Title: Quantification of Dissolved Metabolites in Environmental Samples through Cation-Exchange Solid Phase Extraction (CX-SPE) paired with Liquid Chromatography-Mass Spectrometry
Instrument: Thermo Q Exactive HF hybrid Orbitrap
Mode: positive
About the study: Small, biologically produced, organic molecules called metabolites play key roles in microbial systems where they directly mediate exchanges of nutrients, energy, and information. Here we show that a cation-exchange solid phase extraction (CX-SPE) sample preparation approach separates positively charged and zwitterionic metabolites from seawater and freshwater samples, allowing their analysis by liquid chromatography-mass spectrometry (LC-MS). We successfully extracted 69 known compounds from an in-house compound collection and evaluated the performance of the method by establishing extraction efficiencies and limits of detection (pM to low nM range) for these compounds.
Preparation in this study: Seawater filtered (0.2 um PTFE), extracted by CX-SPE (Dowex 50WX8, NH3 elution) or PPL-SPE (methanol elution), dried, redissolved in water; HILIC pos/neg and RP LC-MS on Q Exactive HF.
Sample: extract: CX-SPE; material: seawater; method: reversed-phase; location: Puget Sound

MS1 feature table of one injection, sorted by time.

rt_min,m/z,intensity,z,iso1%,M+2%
6.09,216.139,6.7e4,-,-,-
6.10,204.139,3.4e5,1,18,-
6.11,149.060,3.5e5,1,10,-
6.11,333.076,9.9e4,-,-,-
6.11,185.066,6.8e4,-,-,-
6.12,287.071,2.1e5,1,16,-
6.12,164.552,1.6e5,-,-,-
6.12,174.092,1.3e5,-,-,-
6.12,121.029,1.2e5,-,-,-
6.12,292.050,7.0e4,-,-,-
6.12,209.060,1.2e5,-,-,-
6.13,195.138,1.1e5,-,-,-
6.14,191.107,1.4e5,-,-,-
6.14,217.089,1.4e5,-,-,-
6.15,195.084,2.2e5,1,13,-
6.15,213.037,1.5e5,1,24,-
6.16,183.989,7.1e4,-,-,-
6.16,422.143,3.9e5,1,24,-
6.17,163.039,1.5e5,-,-,-
6.17,206.082,3.3e5,-,-,-
6.17,145.142,6.7e4,-,-,-
6.18,184.043,1.5e5,-,-,-
6.18,236.165,1.1e5,-,-,-
6.20,213.091,2.7e5,-,-,-
6.21,270.113,1.0e5,-,-,-
6.22,183.989,8.0e4,-,-,-
6.22,225.095,2.0e5,1,18,-
6.23,166.086,1.1e5,-,-,-
6.24,212.128,9.4e4,-,-,-
6.24,174.186,8.0e4,-,-,-
6.25,202.123,1.0e5,-,-,-
6.27,102.028,7.4e4,-,-,-
6.28,356.132,3.2e5,1,21,-
6.28,139.112,1.7e5,-,-,-
6.28,323.128,1.7e5,-,-,-
6.28,121.102,7.0e4,-,-,-
6.28,203.128,2.9e5,1,12,-
6.28,162.068,2.6e5,2,24,-
6.28,185.118,1.8e5,-,-,-
6.28,182.581,1.8e5,-,-,-
